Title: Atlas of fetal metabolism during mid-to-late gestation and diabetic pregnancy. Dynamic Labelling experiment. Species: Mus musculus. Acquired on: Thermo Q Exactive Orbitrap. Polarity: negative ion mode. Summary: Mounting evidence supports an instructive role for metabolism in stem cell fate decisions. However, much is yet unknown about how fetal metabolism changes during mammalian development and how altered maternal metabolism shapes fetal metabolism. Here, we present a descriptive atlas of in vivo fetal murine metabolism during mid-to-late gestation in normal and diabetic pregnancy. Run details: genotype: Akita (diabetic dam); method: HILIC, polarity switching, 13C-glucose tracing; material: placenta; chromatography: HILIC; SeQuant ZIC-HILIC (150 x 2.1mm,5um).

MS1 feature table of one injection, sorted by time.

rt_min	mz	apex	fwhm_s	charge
22.90	168.0765	2.8e4	86	-
22.90	165.0291	2.7e4	89	-
22.90	144.0189	2.7e4	66	-
22.90	332.8996	2.5e4	58	-
22.90	89.0130	2.4e4	174	-
22.90	216.0510	2.2e4	27	-
22.95	246.9414	1.2e5	20	-
22.95	272.9209	1.1e5	34	-
22.95	211.9516	1.0e5	62	-
22.95	291.1990	8.7e4	10	-
22.95	82.9732	8.0e4	20	-
22.95	293.9187	7.9e4	65	-
22.95	359.8900	6.4e4	79	-
22.95	146.0709	6.3e4	446	-
22.95	122.9613	6.2e4	17	-
22.95	280.9415	6.0e4	51	-
22.95	162.9644	4.8e4	34	-
22.95	198.0772	4.3e4	537	-
22.95	87.0549	4.0e4	161	-
22.95	135.0661	3.9e4	83	-
22.95	118.0032	3.6e4	40	-
22.95	270.9416	3.3e4	24	-
22.95	412.8845	3.3e4	51	-
22.95	438.8634	3.1e4	57	-
22.95	178.9326	2.9e4	60	-
22.95	163.9926	2.7e4	20	-
22.95	102.9884	2.5e4	38	-
23.01	77.9681	2.0e5	17	-
23.01	176.9403	2.0e5	17	-
23.01	269.2477	1.8e5	10	-
23.01	96.9834	1.7e5	13	-
23.01	473.2806	1.6e5	10	-
23.01	292.1909	1.6e5	13	-
23.01	221.1536	1.5e5	13	-
23.01	78.9654	1.3e5	17	-
23.01	232.9234	1.3e5	13	-
23.01	232.9359	1.2e5	10	-
23.01	276.9000	1.2e5	10	-
23.01	434.8534	1.1e5	10	-
23.01	241.2162	1.1e5	17	-
23.01	290.0282	1.1e5	34	-
23.01	173.9561	9.7e4	13	-
23.01	299.2580	8.8e4	10	-
23.01	260.1282	8.0e4	13	-
23.01	174.9533	8.0e4	20	-
23.01	155.9454	7.9e4	13	-
23.01	246.8970	7.7e4	10	-
23.01	381.2016	7.3e4	13	-
23.01	483.9452	7.0e4	31	-
23.01	216.9331	6.8e4	20	-
23.01	382.8637	6.3e4	17	-
23.01	368.8822	6.0e4	17	-
23.01	540.8174	5.4e4	20	-
23.01	300.9156	5.0e4	24	-
23.01	474.8459	5.0e4	13	-
23.01	286.8896	4.8e4	10	-
23.01	94.9755	4.8e4	24	-
23.01	580.8101	4.5e4	41	-
23.01	352.8607	4.4e4	13	-
23.01	646.7814	3.9e4	31	-
23.01	126.9035	3.8e4	52	-
23.06	220.1457	1.8e5	13	-
23.06	170.1172	1.7e5	20	-
23.06	377.9814	1.6e5	27	-
23.06	226.1801	1.6e5	14	-
23.06	234.9437	1.5e5	17	-
23.06	417.9739	1.1e5	20	-
23.06	139.9366	1.0e5	10	-
23.06	316.8923	8.3e4	13	-
23.06	186.1121	8.0e4	10	-
23.06	235.1693	7.9e4	17	-
23.06	116.9329	6.8e4	14	-
23.06	272.0176	6.6e4	24	-
23.06	111.9359	6.3e4	13	-
23.06	207.1378	6.0e4	13	-
23.06	384.8743	5.2e4	37	-
23.06	311.2945	4.8e4	13	-
23.06	236.1645	4.6e4	14	-
23.06	78.9576	2.7e4	31	-
23.06	167.0524	1.9e4	127	-
23.12	118.0075	2.0e5	38	-
23.12	205.1585	1.9e5	17	-
23.12	235.1803	1.7e5	14	-
23.12	114.9348	1.5e5	20	-
23.12	331.2663	1.2e5	20	1
23.12	133.0644	1.0e5	14	-
23.12	254.2478	4.7e4	10	-
23.12	108.0205	3.4e4	17	-
23.12	223.1328	1.8e4	21	-
23.12	163.0387	1.6e4	14	-
23.17	131.9664	1.4e4	35	-
23.23	163.1113	7.7e4	14	-
23.23	183.0801	2.0e4	14	-
23.23	255.9418	1.8e4	69	-
23.23	305.9185	1.4e4	52	-
23.29	791.7364	3.2e4	59	-
23.29	296.9181	1.6e4	79	-
23.35	180.9593	1.5e5	263	-
23.35	844.7187	2.7e4	31	-
23.35	897.7001	2.4e4	79	-
23.35	149.9770	1.5e4	55	-
23.35	199.9540	1.4e4	62	-
23.35	342.9112	1.3e4	242	-
23.35	560.3137	1.1e4	86	-
23.41	771.7401	4.2e4	62	-
23.41	686.2739	1.7e4	48	-
23.41	152.0372	1.4e4	48	-
23.41	133.9902	1.1e4	24	-
23.41	223.1077	1.1e4	38	-
23.46	120.9950	2.8e4	86	-
23.46	580.3098	1.1e4	21	-
23.46	111.0073	1.1e4	28	-
23.46	193.0493	1.0e4	195	-
23.52	400.8391	9.3e3	21	-
23.58	710.2688	1.2e4	31	-
23.64	269.9451	1.3e4	55	-
23.64	668.7620	8.8e3	17	-
23.64	152.0008	8.5e3	31	-
23.70	141.9362	1.3e4	59	-
23.70	614.7983	1.1e4	52	-
23.70	241.0709	1.1e4	124	-
23.70	103.0386	1.0e4	96	-
23.70	484.8485	8.9e3	28	-
23.70	151.0750	8.2e3	41	-
23.76	840.6978	1.0e4	48	-
23.76	858.7099	1.0e4	93	-
23.76	327.1791	9.5e3	24	-
23.81	180.0322	3.1e4	113	-
23.87	228.9189	2.0e4	154	-
23.87	200.0926	1.4e4	66	-
23.87	166.0166	1.3e4	45	-
23.87	183.0657	1.1e4	55	-
23.87	281.1496	9.5e3	14	-
23.87	197.0809	8.7e3	24	-
23.93	145.0504	3.4e4	116	-
23.93	306.9714	2.5e4	59	-
23.93	403.0285	2.2e4	52	-
23.93	172.0612	1.3e4	134	-
23.93	285.2698	1.0e4	58	-
23.93	121.0645	9.4e3	44	-
23.93	161.0818	8.3e3	55	-
23.98	405.0287	1.4e4	41	-
24.04	116.9194	1.3e4	89	-
24.04	351.1913	1.1e4	82	-
24.04	139.0386	9.3e3	31	-
24.04	130.0940	8.5e3	27	-
24.10	93.0080	1.7e4	103	-
24.10	166.0599	1.7e4	41	-
24.10	96.0553	1.2e4	100	-
24.16	134.0709	1.3e4	113	-
24.16	340.2020	1.1e4	184	-
24.16	138.0294	1.1e4	41	-
24.16	139.0750	9.2e3	48	-
24.16	174.0659	9.2e3	20	-
24.16	138.0546	8.0e3	14	-
24.21	187.1326	1.0e4	48	-
24.21	190.0721	9.2e3	68	-
24.33	215.1640	1.1e4	44	-
24.33	179.0553	7.5e3	24	-
24.38	404.8705	1.2e4	96	-
24.38	341.1778	1.1e4	140	-
24.38	216.0877	1.1e4	48	-
24.38	71.0124	9.9e3	14	-
24.38	181.0857	9.1e3	34	-
24.38	188.0921	8.2e3	44	-
24.44	116.0239	1.5e4	137	-
24.44	212.0923	1.0e4	24	-
24.44	281.1497	1.0e4	17	-
24.44	126.0546	9.9e3	48	-
24.44	97.0280	9.2e3	17	-
24.50	131.9664	1.1e4	177	-
24.50	348.8867	1.0e4	41	-
24.61	145.0855	1.1e4	124	-
24.61	334.8741	8.0e3	31	-
24.67	162.9516	1.7e4	143	-
24.67	94.9760	1.4e4	130	-
24.67	155.0893	1.2e4	199	-
24.67	298.1552	1.1e4	89	-
24.67	331.8925	1.1e4	58	-
24.67	223.1328	8.8e3	110	-
24.73	686.2737	1.2e4	150	-
24.73	156.1016	9.1e3	61	-
24.73	88.0389	8.0e3	55	-
24.78	162.9653	1.2e4	27	-
24.78	266.1503	1.1e4	48	-
24.78	161.0453	1.0e4	31	-
24.78	138.0545	9.9e3	37	-
24.78	139.0498	9.9e3	68	-
24.78	139.0750	8.8e3	31	-
24.84	230.9851	9.9e3	99	-
24.84	255.9418	9.4e3	119	-
24.84	111.0073	8.1e3	17	-
24.89	166.0603	1.8e4	79	-
24.89	108.0202	1.5e4	89	-
24.89	235.1328	1.0e4	103	-
24.89	269.9452	1.0e4	150	-
24.95	228.9427	1.6e4	31	-
24.95	210.1123	1.1e4	113	-
25.01	522.8040	1.1e4	55	-
25.06	162.9656	1.3e4	48	-
25.06	208.9528	1.3e4	143	-
25.06	122.9708	1.2e4	55	-
25.06	221.1171	9.8e3	38	-
25.13	181.0857	9.4e3	21	-
25.13	239.1282	8.5e3	28	-
25.18	417.8601	9.1e3	24	-
25.18	123.0437	8.9e3	34	-
25.24	279.9280	1.1e4	79	-
25.24	266.1503	9.7e3	55	-
25.29	400.8390	8.4e3	65	-
25.35	149.9770	1.2e4	187	-
25.35	547.8258	1.1e4	276	-
25.35	408.8826	1.0e4	82	-
25.35	120.0440	8.7e3	24	-
25.35	185.9700	7.8e3	38	-
25.41	560.8114	1.2e4	140	-
25.41	269.9270	9.1e3	78	-
25.41	334.8741	8.9e3	21	-
25.47	614.7982	1.1e4	116	-
25.47	199.9539	1.0e4	143	-
25.52	257.2385	1.2e4	147	-
25.52	160.0502	1.1e4	24	-
25.52	130.0940	7.5e3	34	-
25.58	102.9884	9.7e3	160	-
25.64	196.0966	9.2e3	41	-
25.64	772.2411	8.5e3	28	-
25.70	122.9706	1.3e4	17	-
25.70	802.7365	1.2e4	183	-
25.70	122.9624	1.2e4	75	-
25.70	162.9530	1.0e4	113	-
25.70	111.0073	9.5e3	24	-
25.70	123.0073	8.6e3	24	-
25.75	710.2688	1.0e4	61	-
25.75	172.9624	9.8e3	115	-
25.75	400.8938	8.2e3	24	-
25.81	633.7918	1.0e4	106	-
25.81	71.0124	9.8e3	129	-
25.81	163.0386	9.1e3	44	-
25.81	408.8823	7.5e3	17	-
25.87	139.0750	1.2e4	41	-
25.87	580.3099	1.0e4	91	-
25.87	235.1328	9.2e3	51	-
25.87	792.7384	8.6e3	27	-
25.87	184.1078	8.6e3	27	-
25.92	560.3135	1.1e4	112	-
25.92	139.0386	9.9e3	27	-
25.92	116.0338	8.4e3	34	-
25.98	230.9852	9.4e3	30	-
26.04	228.9427	1.6e4	78	-
26.04	108.0202	1.2e4	51	-
26.04	197.1533	9.7e3	27	-
26.04	120.0440	8.2e3	27	-
26.09	693.7597	9.5e3	48	-
26.09	355.8717	9.2e3	61	-
26.15	91.6375	8.5e3	156	-
26.20	877.7043	2.4e4	246	-
26.20	772.7406	8.8e3	44	-
26.20	858.7093	8.0e3	27	-
26.26	279.9280	8.0e3	44	-
26.32	160.0502	1.0e4	33	-
26.32	136.0389	9.1e3	85	-
26.32	183.0237	7.2e3	34	-
26.38	145.0506	2.8e4	40	-
26.38	950.6821	1.3e4	102	-
26.38	139.0498	9.8e3	30	-
26.38	118.0495	9.0e3	14	-
26.38	197.0808	7.0e3	37	-
26.43	772.2414	9.6e3	34	-
26.43	126.0546	9.1e3	51	-
26.43	354.8579	8.8e3	77	-
26.49	87.0549	8.1e3	33	-
26.54	114.9567	1.1e4	71	-
26.60	228.9189	1.5e4	54	-
26.60	295.8896	1.3e4	135	-
26.60	201.1119	7.8e3	27	-
26.65	288.8866	1.0e4	74	-
26.65	189.9252	1.0e4	71	-
26.65	297.0459	8.5e3	40	-
26.65	341.1778	7.8e3	27	-
26.71	210.1123	1.0e4	64	-
26.71	101.9794	9.0e3	122	-
26.71	103.0022	8.1e3	30	-
26.71	394.8500	7.2e3	34	-
26.76	458.8248	1.4e4	152	-
26.76	182.9219	9.8e3	61	-
26.76	484.8484	8.2e3	30	-
26.82	108.0203	1.2e4	64	-
26.88	207.1378	8.9e3	115	-
26.88	139.0385	8.8e3	34	-
26.88	130.9911	8.3e3	30	-
26.94	122.9625	9.4e3	70	-
26.94	498.8175	9.2e3	27	-
26.94	118.9503	8.4e3	50	-
26.99	858.7098	8.6e3	64	-
27.05	392.8532	2.2e4	111	-
27.05	404.8705	1.1e4	84	-
27.05	246.0563	1.1e4	40	-
27.05	348.8870	1.0e4	61	-
27.05	193.0493	7.4e3	40	-
27.10	83.9608	1.0e4	67	-
27.10	230.9851	9.5e3	34	-
27.10	127.9297	7.7e3	30	-
27.10	130.0940	7.5e3	77	-
27.16	614.7986	8.2e3	54	-
27.16	417.8606	7.9e3	34	-
27.33	163.0386	8.1e3	30	-
27.33	136.0389	8.1e3	14	-
27.33	792.7369	7.7e3	40	-
27.44	710.2689	7.8e3	30	-
27.44	658.7635	7.6e3	34	-
27.44	296.9182	7.3e3	27	-
27.50	120.0440	7.4e3	30	-
27.55	108.0201	9.6e3	24	-
27.55	313.9166	7.9e3	24	-
27.67	241.1435	7.4e3	20	-
